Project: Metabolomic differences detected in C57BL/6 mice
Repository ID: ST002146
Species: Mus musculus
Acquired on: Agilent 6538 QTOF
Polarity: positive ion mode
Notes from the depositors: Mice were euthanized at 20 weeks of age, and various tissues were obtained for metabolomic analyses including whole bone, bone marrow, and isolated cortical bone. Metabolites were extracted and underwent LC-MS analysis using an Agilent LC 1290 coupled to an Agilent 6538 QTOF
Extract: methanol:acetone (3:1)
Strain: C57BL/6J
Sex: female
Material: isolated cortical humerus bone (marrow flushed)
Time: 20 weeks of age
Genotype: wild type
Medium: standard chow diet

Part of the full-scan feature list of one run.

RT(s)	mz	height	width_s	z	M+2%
11	103.127	1.9e4	39	-	-
13	100.109	2.6e4	41	-	-
13	158.959	2.3e4	37	-	-
13	294.932	1.6e4	39	-	-
13	138.097	1.1e4	10	-	-
15	102.127	2.3e5	34	-	-
17	122.095	1.7e5	34	-	-
18	124.086	6.9e4	31	-	-
54	565.324	2.8e4	4	-	-
55	609.355	1.7e4	7	1	-
56	653.374	1.1e4	11	-	-
59	460.262	9.6e5	7	1	5
59	472.353	3.2e5	7	1	-
59	510.430	2.4e4	4	-	-
59	697.402	1.3e4	8	-	-
60	625.385	3.5e6	5	1	7
60	537.333	1.8e6	5	1	5
60	604.438	1.6e6	5	1	8
60	648.459	1.5e6	5	1	8
60	560.407	1.4e6	5	1	7
60	576.401	1.2e6	7	1	8
60	493.306	1.1e6	5	1	5
60	582.361	8.8e5	5	1	3
60	415.208	8.4e5	7	1	-
60	516.380	7.1e5	5	1	6
60	851.391	6.4e5	7	1	17
60	532.379	5.6e5	7	-	-
60	449.279	3.8e5	5	1	4
60	119.082	2.1e5	7	1	-
60	581.463	1.8e5	5	-	-
60	597.336	1.4e5	7	1	15
60	405.255	1.3e5	7	1	-
60	230.245	1.2e5	5	1	-
60	556.437	7.0e4	5	-	-
60	130.155	6.6e4	5	-	-
60	400.334	6.6e4	5	-	-
60	512.412	6.1e4	5	1	-
60	553.308	6.1e4	14	1	-
60	372.238	5.9e4	7	1	-
60	600.460	5.8e4	5	1	9
60	468.386	5.8e4	5	-	-
60	444.324	5.3e4	5	-	-
60	268.205	5.1e4	7	1	-
60	103.952	4.8e4	5	-	-
60	534.379	4.8e4	5	1	-
60	559.378	4.6e4	5	-	-
60	214.248	4.2e4	7	-	-
60	281.133	4.2e4	7	1	-
60	135.077	4.1e4	7	-	-
60	528.406	4.0e4	5	1	-
60	401.281	3.8e4	4	-	-
60	515.353	3.7e4	4	-	-
60	603.404	3.7e4	5	-	-
60	258.275	3.4e4	7	-	-
60	432.231	3.4e4	8	1	-
60	595.340	3.0e4	5	1	-
60	575.408	3.0e4	5	-	-
60	426.351	2.9e4	5	-	-
60	619.433	2.7e4	4	-	-
60	471.326	2.5e4	5	-	-
60	358.222	2.4e4	7	1	-
60	105.951	2.4e4	5	-	-
60	554.454	2.4e4	5	-	-
60	634.445	2.3e4	7	-	-
60	540.442	2.2e4	5	1	-
60	484.379	2.2e4	7	1	-
60	551.314	2.1e4	5	-	-
60	538.511	2.1e4	5	-	-
60	300.283	2.0e4	5	-	-
60	357.255	1.9e4	4	-	-
60	590.420	1.9e4	5	-	-
60	614.474	1.6e4	5	-	-
60	427.299	1.6e4	4	-	-
60	139.109	1.6e4	4	-	-
60	509.284	1.6e4	11	-	-
60	520.506	1.5e4	7	-	-
60	546.295	1.4e4	7	-	-
60	443.327	1.4e4	5	-	-
60	380.334	1.4e4	8	-	-
60	570.446	1.4e4	10	-	-
60	242.277	1.4e4	7	-	-
60	642.503	1.3e4	4	-	-
60	440.352	1.2e4	7	-	-
60	741.426	1.2e4	7	-	-
60	791.427	1.2e4	4	-	-
60	526.426	1.2e4	4	-	-
60	389.243	1.1e4	7	-	-
60	463.267	1.1e4	4	-	-
60	430.382	1.1e4	5	-	-
60	399.242	1.1e4	4	-	-
60	552.310	1.0e4	5	-	-
62	620.428	1.6e6	5	1	8
62	245.133	1.3e6	7	1	1
62	438.187	3.3e5	10	1	2
62	124.086	3.1e5	7	1	-
62	641.358	1.8e5	5	1	15
62	676.493	9.2e4	7	1	-
62	572.433	6.0e4	5	1	-
62	632.467	5.7e4	11	1	-
62	100.109	5.0e4	8	-	-
62	103.074	5.0e4	8	-	-
62	150.123	4.3e4	7	-	-
62	530.303	4.2e4	7	-	-
62	588.436	3.7e4	14	-	-
62	621.538	3.1e4	7	-	-
62	170.114	2.5e4	5	-	-
62	771.439	2.4e4	8	1	-
62	223.150	2.0e4	7	-	-
62	148.110	2.0e4	8	-	-
62	162.123	1.8e4	7	-	-
62	107.081	1.6e4	8	-	-
62	815.470	1.4e4	8	1	-
62	152.102	1.3e4	5	-	-
62	658.505	1.1e4	8	-	-
62	303.135	1.1e4	7	-	-
62	456.361	1.1e4	10	-	-
63	669.410	2.2e6	7	1	8
63	664.453	1.7e6	8	1	9
63	437.190	1.3e6	10	-	-
63	289.155	5.4e5	10	1	2
63	685.386	2.0e5	7	1	15
63	720.515	1.1e5	7	1	-
63	136.110	1.1e5	11	-	-
63	489.298	6.7e4	11	1	-
63	267.175	3.2e4	15	-	-
63	284.203	3.1e4	10	1	-
63	544.411	3.0e4	11	-	-
63	500.391	2.2e4	12	-	-
63	647.432	2.1e4	5	-	-
63	137.110	1.5e4	7	-	-
63	147.100	1.5e4	7	-	-
63	393.219	1.4e4	8	1	-
63	505.172	1.3e4	8	-	-
63	134.093	1.2e4	5	-	-
63	371.159	1.1e4	5	-	-
64	122.095	3.4e5	11	-	-
64	453.164	7.5e4	12	1	12
64	616.459	5.9e4	8	1	-
64	273.126	2.4e4	8	-	-
64	305.130	1.1e4	10	-	-
64	495.146	1.1e4	7	-	-
66	727.449	1.6e4	5	-	-
67	713.437	8.7e5	12	1	10
67	102.127	3.2e5	15	-	-
67	312.230	1.4e5	15	-	-
67	764.539	4.9e4	10	1	18
69	708.476	9.7e5	12	1	10
69	729.410	1.8e5	8	1	16
69	736.623	4.9e4	7	1	-
69	231.117	2.7e4	11	-	-
69	313.239	2.1e4	11	-	-
69	739.523	2.1e4	10	1	-
69	750.525	1.3e4	7	-	-
70	660.478	4.0e4	15	1	-
70	534.387	1.2e4	7	-	-
71	688.513	5.2e4	30	1	11
71	560.539	2.2e4	10	-	-
74	243.117	4.7e4	20	1	-
74	794.551	1.6e4	8	-	-
74	618.446	1.3e4	11	1	-
74	808.572	1.2e4	8	1	-
74	633.473	1.0e4	10	-	-
75	752.509	4.7e5	10	1	11
75	773.440	6.2e4	22	-	-
75	630.614	1.8e4	10	1	-
75	775.444	1.1e4	10	-	-
77	604.438	1.6e6	11	1	8
77	780.536	9.1e5	11	1	11
77	556.437	4.5e4	10	1	-
77	538.511	1.9e4	8	1	-
77	548.533	1.1e4	7	1	-
78	356.256	9.4e4	15	1	-
78	732.542	5.5e4	11	1	-
79	648.459	2.6e6	8	1	8
79	192.155	9.3e5	20	1	1
79	174.143	4.2e5	22	-	-
79	156.135	6.4e4	22	1	-
79	175.150	4.7e4	20	-	-
79	138.097	3.5e4	8	-	-
79	262.196	2.9e4	20	1	-
79	444.272	2.8e4	16	1	-
79	298.220	2.5e4	14	-	-
79	662.473	2.3e4	11	1	-
79	642.503	1.1e4	10	1	-
81	134.113	6.0e4	16	1	-
81	600.460	5.9e4	10	1	8
81	116.102	4.7e4	23	1	-
81	651.464	3.2e4	15	1	-
81	400.250	2.5e4	15	1	-
81	474.252	1.7e4	10	1	-
81	838.573	1.4e4	15	1	-
81	628.493	1.1e4	8	-	-
81	548.313	1.1e4	10	1	-
82	825.561	1.9e5	10	1	7
82	275.107	3.2e4	14	-	-
82	267.056	1.4e4	16	1	-
82	326.210	1.2e4	15	1	-
84	692.488	1.8e6	12	1	10
84	824.562	4.3e5	11	1	13
84	321.123	3.2e4	18	1	-
84	706.497	2.3e4	11	1	-
85	664.453	7.2e5	10	1	9
85	669.410	6.1e5	8	1	8
85	685.386	1.4e5	10	1	15
85	817.457	5.0e4	37	1	20
85	644.488	4.7e4	15	1	9
85	319.132	4.3e4	19	1	-
85	192.020	1.4e4	19	-	-
85	337.123	1.3e4	19	1	-
86	776.568	2.5e4	22	1	15
86	204.118	2.5e4	38	1	-
86	287.059	1.5e4	16	1	-
86	370.235	1.2e4	19	-	-
86	311.198	1.1e4	18	-	-
88	628.336	6.3e4	14	1	9
88	333.182	3.9e4	12	1	-
88	750.525	1.6e4	12	1	-
88	230.034	1.1e4	40	-	-
89	214.136	2.5e5	33	1	-
89	289.036	4.1e4	25	1	-
89	174.010	2.6e4	25	-	-
90	736.510	9.2e5	19	1	10
90	727.449	1.1e4	12	1	-
92	713.437	8.3e5	11	1	9
92	708.476	6.2e5	8	1	11
92	729.410	1.4e5	14	1	16
93	195.117	2.5e4	26	-	-
93	386.230	1.1e4	23	1	-
94	160.127	2.0e4	15	-	-
96	861.487	2.7e4	19	1	23
97	840.558	7.2e4	40	-	-
97	173.076	4.3e4	26	-	-
97	391.188	1.1e4	16	1	-
99	771.478	1.3e4	14	1	-
99	465.222	1.3e4	19	1	-
100	775.434	1.7e4	20	-	-
100	792.562	1.1e4	38	1	74
101	757.458	8.4e5	12	1	11
101	752.509	4.2e5	15	1	12
101	774.437	4.3e4	15	1	-
104	709.467	4.4e4	7	1	10
104	704.511	2.7e4	15	1	11
107	509.252	1.1e4	23	1	-
108	217.103	1.5e6	19	1	1
109	815.500	1.2e4	20	1	-
112	801.487	6.5e5	14	1	12
112	796.533	2.3e5	14	1	14
112	884.587	2.8e4	23	1	-
112	748.536	2.0e4	35	1	-
114	363.155	2.5e4	38	1	-
115	753.492	5.2e4	10	1	11
118	197.001	1.3e5	19	1	-
118	239.142	7.2e4	14	-	-
118	284.203	7.1e4	14	1	3
118	203.011	2.9e4	37	-	-
118	912.617	2.7e4	20	1	18
118	160.127	2.5e4	14	-	-
120	407.182	3.3e4	20	1	5
120	550.620	2.7e4	20	1	10
122	102.088	1.6e5	63	-	-
122	868.586	8.7e4	12	1	16
122	841.555	4.9e4	38	1	10
122	859.529	1.5e4	11	1	-
122	553.275	1.2e4	19	1	-
123	845.516	5.0e5	11	1	13
123	218.982	5.4e4	20	1	-
124	261.128	2.5e6	16	1	2
124	434.250	5.9e4	10	2	-
124	135.001	2.4e4	53	-	-
126	797.515	5.9e4	11	1	13
126	153.039	4.5e4	18	-	-
126	286.971	1.4e4	16	-	-
126	354.958	1.3e4	14	-	-
127	110.031	1.9e4	18	-	-
129	283.172	1.4e4	16	-	-
130	328.230	3.0e4	16	-	-
131	368.417	3.0e4	27	-	-
131	307.156	2.6e4	16	-	-
131	903.555	1.2e4	16	1	-
133	885.568	2.7e4	26	1	16
134	889.538	2.5e5	15	1	15
134	456.264	1.3e5	15	2	-
134	203.046	2.7e4	18	-	-
134	242.277	1.5e4	29	-	-
134	106.108	1.3e4	19	-	-
137	305.154	1.2e6	16	1	-
137	841.536	4.4e4	11	1	16
137	432.267	2.7e4	22	2	-
138	372.238	2.7e4	15	-	-
138	258.275	2.5e4	30	1	-
138	358.222	1.9e4	33	1	-
141	230.245	6.7e4	33	1	2
141	214.248	3.6e4	37	1	-
141	137.106	2.6e4	42	-	-
142	372.252	4.3e4	12	1	5
143	349.176	8.2e5	15	-	-
143	350.184	1.2e5	15	-	-
143	977.593	3.1e4	25	1	17
143	485.282	1.6e4	11	2	-
143	495.231	1.2e4	18	1	-
143	103.092	1.2e4	61	-	-
145	478.275	1.5e5	14	2	-
145	933.562	9.5e4	26	1	17
145	130.155	1.6e4	48	-	-
145	475.799	1.2e4	31	-	-
146	243.936	4.0e4	29	1	-
146	486.264	1.4e4	8	2	-
146	212.140	1.3e4	91	-	-
146	949.537	1.3e4	10	1	26
148	107.965	8.7e4	26	-	-
148	929.592	1.7e4	23	1	19
148	260.925	1.2e4	20	-	-
149	454.276	4.8e4	25	2	-
149	351.180	2.1e4	16	-	-
149	327.197	1.2e4	15	1	-
150	365.153	6.4e4	14	1	10
152	123.088	5.8e5	67	-	-
152	160.132	1.9e4	69	-	-
156	226.948	4.7e4	29	1	-
156	158.959	1.5e4	45	-	-
156	416.278	1.5e4	14	-	-
157	500.290	1.2e5	14	2	-
157	394.206	1.1e5	14	-	-
157	522.300	4.8e4	23	2	-
157	497.812	1.8e4	12	-	-
157	507.300	1.5e4	25	2	-
157	212.997	1.3e4	16	-	-
158	508.280	4.5e4	10	2	-
158	508.774	2.8e4	10	2	-
158	993.567	1.9e4	10	1	23
158	234.976	1.8e4	14	1	-
158	393.316	1.2e4	12	-	-
158	371.219	1.1e4	10	-	-
158	242.922	1.1e4	15	-	-
160	160.127	1.9e4	31	-	-
161	104.104	5.4e6	41	1	-
161	393.206	5.9e5	14	-	-
161	476.292	6.0e4	22	2	-
161	484.279	3.0e4	10	2	-
161	498.806	2.5e4	23	2	-
161	116.106	2.0e4	67	-	-
161	945.565	1.1e4	10	1	25
163	409.178	2.7e5	12	1	10
163	202.987	5.7e4	11	1	-
163	388.249	2.2e4	12	-	-
163	395.208	2.0e4	14	1	-
163	316.980	1.8e4	11	1	-
163	162.109	1.6e4	18	-	-
163	218.170	1.2e4	35	1	-
164	181.007	1.4e5	20	1	-
165	313.048	2.5e4	20	1	-
167	110.031	2.2e4	22	-	-
168	218.962	2.5e4	23	-	-
168	529.310	1.2e4	30	2	-
169	140.103	1.3e4	15	1	-
169	537.293	1.3e4	31	2	-
169	139.910	1.0e4	20	-	-
171	137.041	4.0e5	20	-	-
171	159.025	6.2e4	20	-	-
171	530.287	6.0e4	12	2	-
171	196.982	4.5e4	19	1	11
171	119.032	2.3e4	20	-	-
171	212.951	2.0e4	15	-	-
171	519.823	1.6e4	10	-	-
171	387.133	1.5e4	10	1	-
171	329.018	1.3e4	10	1	12
172	432.274	5.2e4	12	1	4
172	291.062	3.9e4	23	1	-
172	538.277	2.4e4	8	2	-
172	307.041	1.3e4	14	1	-
173	514.272	1.9e4	10	2	-
173	495.827	1.5e4	19	2	-
175	453.201	5.3e5	12	1	11
175	437.227	4.9e5	14	1	4
175	506.290	5.0e4	18	2	-
175	498.301	4.7e4	19	-	-
175	514.280	1.9e4	8	2	-
175	415.250	1.2e4	12	1	-
175	460.307	1.1e4	12	1	-
176	517.835	1.3e4	22	-	-
176	166.128	1.1e4	98	-	-
180	138.097	1.2e5	14	-	-
180	112.046	2.4e4	15	-	-
180	266.068	2.0e4	11	1	-
180	559.312	1.2e4	22	2	-
182	138.101	1.2e5	75	1	-
182	336.064	1.1e4	15	-	-
183	124.086	9.7e5	91	1	-
183	205.063	1.4e5	30	-	-
183	552.302	3.8e4	19	2	-
183	560.292	2.1e4	18	2	-
183	152.115	1.5e4	93	-	-
184	371.159	2.7e4	8	-	-
184	544.313	2.5e4	22	1	-
186	227.048	5.0e4	35	1	-
186	476.299	3.5e4	12	1	-
186	357.143	1.5e4	8	-	-
187	528.302	6.2e4	19	2	-
187	520.315	4.6e4	19	2	-
187	244.072	2.8e4	18	-	-
